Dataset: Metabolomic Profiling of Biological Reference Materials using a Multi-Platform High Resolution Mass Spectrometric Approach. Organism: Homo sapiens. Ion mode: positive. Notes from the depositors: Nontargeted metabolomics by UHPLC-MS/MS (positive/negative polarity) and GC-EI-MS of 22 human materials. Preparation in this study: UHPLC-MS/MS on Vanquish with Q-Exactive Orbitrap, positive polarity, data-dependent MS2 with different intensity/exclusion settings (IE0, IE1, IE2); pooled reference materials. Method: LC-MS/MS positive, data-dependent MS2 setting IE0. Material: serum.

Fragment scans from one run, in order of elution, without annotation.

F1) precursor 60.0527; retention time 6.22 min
Mass	INTENSITY
51.0237	1.2
60.0527	100.0

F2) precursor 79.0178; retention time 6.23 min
Mass	INTENSITY
51.0232	2.1
52.0310	2.5
53.0025	18.5
53.0389	8.9
55.0181	6.2
56.9651	100.0
58.5048	5.5
61.0398	3.3
67.5100	16.6
76.5152	23.7
79.0213	3.6

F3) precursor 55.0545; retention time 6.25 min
Mass	INTENSITY
51.0232	1.1
53.0026	14.6
53.0389	33.4
55.0546	100.0

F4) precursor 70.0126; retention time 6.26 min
Mass	INTENSITY
50.2932	2.1
56.9651	100.0
58.5048	4.2
66.0303	2.5
67.5100	26.3

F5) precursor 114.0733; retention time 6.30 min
Mass	INTENSITY
68.0495	2.1
72.0808	8.7
72.9371	100.0
73.0468	8.6
86.0713	2.6
90.9477	64.7
91.0573	31.7
108.9582	15.7

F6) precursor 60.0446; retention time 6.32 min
Mass	INTENSITY
60.0446	100.0
60.0527	39.4
60.0810	30.0

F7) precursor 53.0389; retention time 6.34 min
Mass	INTENSITY
50.0155	2.6
51.0233	8.5
53.0389	100.0

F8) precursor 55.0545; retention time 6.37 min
Mass	INTENSITY
51.0233	0.8
53.0026	15.4
53.0389	36.4
55.0546	100.0

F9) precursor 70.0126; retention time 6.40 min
Mass	INTENSITY
55.5900	2.2
56.9651	100.0
58.5048	5.4
59.6898	2.5
61.9317	2.2
67.5099	22.7
68.0495	3.1

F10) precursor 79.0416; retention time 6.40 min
Mass	INTENSITY
52.0311	7.3
53.0025	34.1
53.0389	6.5
55.0182	10.7
56.9651	100.0
67.5100	19.7
76.5151	25.2
79.0416	77.2

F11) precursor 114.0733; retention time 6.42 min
Mass	INTENSITY
72.0808	6.4
72.9371	100.0
73.0468	6.8
86.0713	2.1
90.9477	64.5
91.0573	27.7
108.9582	16.0

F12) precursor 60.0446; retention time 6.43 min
Mass	INTENSITY
60.0446	100.0
60.0527	29.2
60.0810	30.6

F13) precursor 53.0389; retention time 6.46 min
Mass	INTENSITY
50.0154	2.4
51.0233	7.7
53.0389	100.0

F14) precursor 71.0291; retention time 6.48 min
Mass	INTENSITY
51.2756	4.8
52.4501	4.8
53.0027	6.2
56.9652	4.7
58.9981	17.6
59.5214	100.0
60.0219	5.7
68.5265	77.0
71.0291	65.4

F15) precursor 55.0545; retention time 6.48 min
Mass	INTENSITY
51.0233	2.6
52.0798	0.8
53.0026	14.6
53.0389	35.4
55.0546	100.0

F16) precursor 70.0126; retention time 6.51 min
Mass	INTENSITY
56.2224	2.3
56.9651	100.0
58.5047	3.0
67.5100	19.2

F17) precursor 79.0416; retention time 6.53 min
Mass	INTENSITY
51.0233	2.0
52.0312	8.8
53.0025	40.4
53.0388	4.8
54.0104	2.2
55.0182	9.8
56.9651	100.0
67.5100	18.5
76.5152	25.9
79.0417	79.7

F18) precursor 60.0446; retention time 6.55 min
Mass	INTENSITY
60.0446	100.0
60.0527	21.6
60.0810	24.8

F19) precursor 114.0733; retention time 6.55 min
Mass	INTENSITY
72.0808	5.6
72.9371	100.0
73.0468	5.4
86.0714	2.2
90.9476	62.0
91.0573	24.5
108.9583	16.3

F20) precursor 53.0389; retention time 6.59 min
Mass	INTENSITY
50.0155	2.1
51.0233	6.9
53.0389	100.0

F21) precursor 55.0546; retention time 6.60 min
Mass	INTENSITY
51.0232	1.4
53.0025	13.1
53.0389	38.9
55.0545	100.0

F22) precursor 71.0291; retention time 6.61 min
Mass	INTENSITY
50.5162	4.7
53.9395	6.3
55.0538	4.7
55.9346	7.4
56.9649	7.5
57.2246	4.3
57.3793	6.1
58.9982	27.0
59.0006	4.2
59.5213	100.0
60.0219	5.0
64.7994	4.8
65.5216	5.5
68.5265	59.9
71.0291	76.8

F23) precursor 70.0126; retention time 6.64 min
Mass	INTENSITY
56.9651	100.0
58.5047	2.9
59.4579	2.0
67.5100	19.7

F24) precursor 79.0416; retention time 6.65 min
Mass	INTENSITY
51.0232	2.7
52.0312	7.6
53.0026	43.6
53.0389	4.2
55.0182	13.5
56.9651	98.1
58.5048	2.1
67.5100	18.2
71.0128	2.6
74.9755	2.1
76.5151	21.6
79.0416	100.0

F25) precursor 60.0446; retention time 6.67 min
Mass	INTENSITY
60.0446	100.0
60.0528	13.1
60.0810	25.5

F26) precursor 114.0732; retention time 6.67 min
Mass	INTENSITY
72.0808	5.3
72.9371	100.0
73.0468	5.8
90.9476	64.3
91.0573	22.7
108.9582	17.4

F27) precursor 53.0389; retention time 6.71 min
Mass	INTENSITY
50.0155	2.0
51.0233	8.4
53.0389	100.0

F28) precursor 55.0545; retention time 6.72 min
Mass	INTENSITY
51.0233	2.4
53.0026	16.4
53.0389	36.1
55.0546	100.0

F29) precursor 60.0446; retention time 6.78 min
Mass	INTENSITY
60.0446	100.0
60.0810	21.3

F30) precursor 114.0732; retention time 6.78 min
Mass	INTENSITY
72.0808	6.2
72.9371	100.0
73.0468	6.3
90.9476	65.1
91.0573	25.4
108.9582	16.3

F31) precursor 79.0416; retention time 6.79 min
Mass	INTENSITY
50.0154	2.4
52.0311	9.0
53.0026	37.9
53.0389	5.4
55.0182	16.3
56.9651	84.7
58.5048	2.7
67.5100	16.6
71.0128	2.9
76.5151	19.6
79.0416	100.0

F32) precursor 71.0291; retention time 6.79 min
Mass	INTENSITY
55.9349	5.2
56.9650	9.0
58.9980	20.2
59.5213	100.0
62.1283	6.0
62.5577	5.2
68.5264	57.6
69.0269	7.8
71.0292	70.2

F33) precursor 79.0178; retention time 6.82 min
Mass	INTENSITY
51.0233	3.8
52.0311	12.8
53.0025	52.7
53.0389	4.2
54.0104	3.2
55.0181	16.4
56.9651	100.0
58.5048	2.5
61.0399	2.3
67.5100	24.7
71.0129	3.7
74.9756	2.7
76.5151	20.7
77.0128	2.0

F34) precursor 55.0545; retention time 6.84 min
Mass	INTENSITY
51.0233	2.6
53.0025	15.3
53.0389	37.6
55.0545	100.0

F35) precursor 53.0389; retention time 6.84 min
Mass	INTENSITY
50.0155	2.0
51.0233	9.0
53.0389	100.0

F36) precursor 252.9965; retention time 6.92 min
Mass	INTENSITY
51.0295	4.4
51.9952	4.2
63.0365	5.8
69.9922	7.9
88.0028	24.6
90.0185	43.0
120.0804	6.1
130.0243	7.7
156.0037	7.4
159.0035	100.0
163.9856	16.7
171.1041	5.7
202.0095	53.1
208.9834	27.0
234.0783	6.1

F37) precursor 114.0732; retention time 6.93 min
Mass	INTENSITY
72.0808	6.7
72.9371	100.0
73.0467	6.9
86.0712	2.4
90.9476	65.4
91.0573	30.1
108.9582	16.5

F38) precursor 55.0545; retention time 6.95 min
Mass	INTENSITY
51.0233	2.5
53.0025	16.4
53.0389	42.0
55.0545	100.0

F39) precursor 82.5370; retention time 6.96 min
Mass	INTENSITY
53.0024	4.4
55.0181	3.7
55.0546	48.1
56.0498	3.7
58.9981	15.1
60.0218	5.3
67.0462	2.6
71.0291	100.0
77.0083	17.9
78.0092	4.7
80.0343	47.2
80.0574	7.1

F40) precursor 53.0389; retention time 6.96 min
Mass	INTENSITY
50.0155	2.5
51.0233	8.5
53.0389	100.0

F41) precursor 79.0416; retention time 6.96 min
Mass	INTENSITY
51.0234	2.4
52.0311	10.0
53.0025	46.5
53.0388	3.9
53.9977	2.3
54.0103	2.8
55.0182	16.8
56.9651	84.0
58.5047	2.8
67.5100	17.2
71.0128	3.2
74.9753	2.5
76.5150	15.0
77.0129	2.6
79.0416	100.0

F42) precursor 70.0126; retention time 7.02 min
Mass	INTENSITY
56.9651	100.0
58.5048	4.4
67.5100	25.1
68.0497	2.2
68.0529	2.1

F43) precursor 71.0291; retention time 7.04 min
Mass	INTENSITY
50.0244	5.5
50.5161	6.8
52.2393	5.0
53.0026	6.2
56.9651	8.3
58.9981	19.0
59.5214	100.0
68.5264	50.1
69.0271	6.1
71.0292	70.6

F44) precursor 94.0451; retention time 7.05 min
Mass	INTENSITY
53.0389	23.0
71.0291	100.0
80.0344	72.0
92.0526	8.0

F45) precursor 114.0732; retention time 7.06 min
Mass	INTENSITY
72.0807	5.9
72.9371	100.0
73.0468	5.8
90.9476	63.7
91.0573	25.1
108.9582	16.0

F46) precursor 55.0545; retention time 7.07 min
Mass	INTENSITY
51.0233	1.8
53.0025	17.3
53.0389	33.4
55.0545	100.0

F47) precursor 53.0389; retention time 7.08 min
Mass	INTENSITY
50.0155	2.7
51.0233	8.6
53.0389	100.0

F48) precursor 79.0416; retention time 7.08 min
Mass	INTENSITY
50.0155	2.4
51.0232	2.4
52.0311	7.7
53.0025	45.4
53.0389	2.0
53.9976	2.1
54.0103	2.1
55.0182	17.4
56.9650	79.7
58.5047	2.0
67.5100	17.5
71.0127	2.5
76.5151	16.2
79.0416	100.0

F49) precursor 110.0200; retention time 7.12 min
Mass	INTENSITY
60.0226	9.6
61.9354	9.4
82.0651	18.7
86.9926	39.5
87.0043	75.6
100.0243	57.9
105.0032	100.0

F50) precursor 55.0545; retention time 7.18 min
Mass	INTENSITY
52.9240	0.9
53.0025	14.9
53.0389	40.1
55.0545	100.0

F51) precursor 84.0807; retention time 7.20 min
Mass	INTENSITY
56.0498	100.0
84.0807	89.2

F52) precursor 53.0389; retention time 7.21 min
Mass	INTENSITY
50.0155	1.9
51.0233	8.0
53.0389	100.0

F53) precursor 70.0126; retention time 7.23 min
Mass	INTENSITY
56.9651	100.0
67.5100	17.6

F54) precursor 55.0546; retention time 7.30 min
Mass	INTENSITY
51.0235	1.4
53.0026	14.2
53.0139	1.8
53.0390	37.4
55.0546	100.0

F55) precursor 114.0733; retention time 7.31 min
Mass	INTENSITY
71.0291	4.3
72.0808	5.8
72.9371	100.0
73.0468	7.0
86.0713	2.0
90.9476	66.0
91.0573	29.5
108.9582	17.9

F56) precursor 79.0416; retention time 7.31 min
Mass	INTENSITY
50.0154	2.0
51.0233	2.5
52.0312	8.5
53.0026	45.3
53.0389	2.4
53.9978	1.6
54.0104	2.6
55.0182	16.1
56.9651	67.4
58.5048	1.5
67.5100	16.0
71.0127	2.3
76.5152	17.7
79.0416	100.0

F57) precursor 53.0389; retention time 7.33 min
Mass	INTENSITY
50.0155	1.5
51.0233	8.7
53.0389	100.0

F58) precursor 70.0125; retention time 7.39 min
Mass	INTENSITY
56.9651	100.0
58.5047	5.2
67.5100	22.3
68.0497	2.9

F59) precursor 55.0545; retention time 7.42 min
Mass	INTENSITY
51.0233	1.3
53.0025	13.9
53.0138	1.8
53.0389	34.0
55.0545	100.0

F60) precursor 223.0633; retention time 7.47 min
Mass	INTENSITY
56.9266	5.6
89.9815	4.6
91.9582	6.0
108.9614	5.3
182.0810	8.3
198.0469	7.6
223.0631	100.0

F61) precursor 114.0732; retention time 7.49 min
Mass	INTENSITY
71.0291	2.5
72.0808	6.6
72.9371	100.0
73.0468	7.5
90.9476	62.6
91.0573	31.7
108.9582	15.7

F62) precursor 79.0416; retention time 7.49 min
Mass	INTENSITY
51.0233	2.5
52.0311	9.4
53.0025	49.0
53.0389	2.8
53.9978	2.7
54.0104	1.9
55.0182	21.1
56.9651	78.3
58.5048	2.2
67.5100	18.8
71.0127	2.9
76.5151	19.8
77.0128	1.9
79.0416	100.0

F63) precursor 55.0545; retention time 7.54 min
Mass	INTENSITY
53.0025	14.3
53.0389	36.8
55.0545	100.0
